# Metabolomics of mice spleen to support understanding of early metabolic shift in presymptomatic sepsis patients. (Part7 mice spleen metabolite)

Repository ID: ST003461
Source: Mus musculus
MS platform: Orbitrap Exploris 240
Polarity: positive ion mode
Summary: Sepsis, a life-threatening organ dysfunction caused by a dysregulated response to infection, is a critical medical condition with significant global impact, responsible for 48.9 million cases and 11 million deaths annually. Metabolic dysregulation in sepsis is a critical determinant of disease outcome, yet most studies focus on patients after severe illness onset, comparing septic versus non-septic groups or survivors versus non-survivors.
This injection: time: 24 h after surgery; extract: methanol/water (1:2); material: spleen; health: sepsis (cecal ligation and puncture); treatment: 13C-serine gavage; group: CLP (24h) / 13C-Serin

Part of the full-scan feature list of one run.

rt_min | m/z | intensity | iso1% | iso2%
7.76 | 763.122 | 1.3e6 | - | -
7.76 | 243.195 | 1.2e6 | - | -
7.76 | 792.887 | 1.1e6 | - | -
7.76 | 242.212 | 9.0e5 | - | -
7.76 | 718.818 | 8.7e5 | - | -
7.76 | 227.212 | 8.0e5 | - | -
7.76 | 774.110 | 7.4e5 | - | -
7.76 | 793.042 | 6.7e5 | - | -
7.76 | 736.397 | 6.3e5 | - | -
7.76 | 95.085 | 6.2e5 | - | -
7.77 | 821.516 | 2.0e6 | - | -
7.77 | 889.974 | 1.8e6 | - | -
7.77 | 763.051 | 1.7e6 | - | -
7.77 | 762.978 | 1.6e6 | - | -
7.77 | 821.670 | 1.6e6 | - | -
7.77 | 762.908 | 1.4e6 | - | -
7.77 | 889.890 | 1.3e6 | - | -
7.77 | 821.747 | 1.3e6 | - | -
7.77 | 821.441 | 1.2e6 | - | -
7.77 | 762.837 | 1.2e6 | - | -
7.77 | 109.101 | 1.1e6 | - | -
7.77 | 889.807 | 9.4e5 | - | -
7.77 | 890.226 | 7.8e5 | - | -
7.77 | 712.181 | 6.7e5 | - | -
7.77 | 235.133 | 5.4e5 | - | -
7.77 | 773.961 | 5.0e5 | - | -
7.77 | 763.339 | 4.9e5 | - | -
7.77 | 712.049 | 4.2e5 | - | -
7.78 | 821.594 | 2.7e6 | - | -
7.78 | 762.766 | 1.1e6 | 67 | -
7.78 | 821.903 | 8.8e5 | - | -
7.78 | 712.249 | 8.2e5 | - | -
7.78 | 763.194 | 7.8e5 | - | -
7.78 | 890.142 | 7.5e5 | - | -
7.78 | 712.116 | 5.8e5 | - | -
7.78 | 845.617 | 4.9e5 | - | -
7.78 | 241.177 | 4.7e5 | - | -
7.78 | 255.158 | 4.5e5 | - | -
7.78 | 970.973 | 4.3e5 | - | -
7.78 | 970.609 | 4.3e5 | - | -
7.79 | 195.138 | 3.8e5 | - | -
7.81 | 217.143 | 4.4e5 | - | -
7.82 | 346.222 | 7.2e5 | - | -
7.82 | 191.164 | 5.7e5 | - | -
7.82 | 175.112 | 5.0e5 | - | -
7.82 | 219.138 | 3.4e5 | - | -
7.83 | 263.056 | 2.7e6 | - | -
7.83 | 224.062 | 1.8e6 | - | -
7.83 | 448.218 | 1.7e6 | - | -
7.83 | 225.060 | 1.7e6 | - | -
7.83 | 215.164 | 4.7e5 | - | -
7.84 | 170.154 | 7.9e5 | - | -
7.84 | 237.157 | 7.8e5 | - | -
7.84 | 240.196 | 6.2e5 | - | -
7.84 | 183.138 | 2.8e5 | - | -
7.85 | 265.104 | 1.1e6 | - | -
7.85 | 308.170 | 5.4e5 | - | -
7.85 | 237.147 | 4.8e5 | - | -
7.85 | 197.154 | 3.3e5 | - | -
7.86 | 317.243 | 7.4e5 | - | -
7.86 | 81.070 | 5.0e5 | - | -
7.86 | 102.091 | 3.7e5 | - | -
7.88 | 174.992 | 1.4e6 | - | -
7.88 | 534.255 | 1.0e6 | - | -
7.88 | 348.990 | 6.8e5 | - | -
7.88 | 350.987 | 6.2e5 | - | -
7.88 | 98.984 | 5.5e5 | - | -
7.88 | 254.994 | 5.2e5 | - | -
7.88 | 176.989 | 4.8e5 | - | -
7.89 | 392.228 | 5.8e5 | - | -
7.89 | 809.428 | 4.4e5 | - | -
7.89 | 244.206 | 3.8e5 | - | -
7.89 | 831.640 | 3.4e5 | - | -
7.90 | 376.260 | 1.6e6 | - | -
7.90 | 831.238 | 1.1e6 | - | -
7.90 | 831.339 | 1.1e6 | - | -
7.90 | 923.485 | 9.6e5 | - | -
7.90 | 831.139 | 9.4e5 | - | -
7.90 | 923.262 | 7.6e5 | 99 | -
7.90 | 923.376 | 7.5e5 | - | -
7.90 | 755.491 | 2.9e5 | - | -
7.92 | 831.038 | 8.9e5 | 61 | -
7.92 | 755.764 | 6.7e5 | - | -
7.92 | 830.939 | 6.6e5 | 105 | -
7.92 | 755.672 | 6.1e5 | - | -
7.92 | 923.707 | 5.0e5 | - | -
7.92 | 308.186 | 4.8e5 | - | -
7.92 | 755.947 | 4.5e5 | - | -
7.92 | 755.855 | 4.4e5 | - | -
7.92 | 830.836 | 3.7e5 | - | -
7.92 | 923.153 | 3.3e5 | - | -
7.92 | 833.439 | 3.2e5 | - | -
7.93 | 202.180 | 7.9e5 | - | -
7.93 | 266.139 | 6.4e5 | - | -
7.93 | 822.438 | 3.2e5 | - | -
7.94 | 242.212 | 5.2e5 | - | -
7.95 | 620.291 | 7.5e5 | - | -
7.96 | 396.274 | 3.7e5 | - | -
7.97 | 225.148 | 1.5e6 | - | -
7.97 | 277.179 | 3.0e5 | - | -
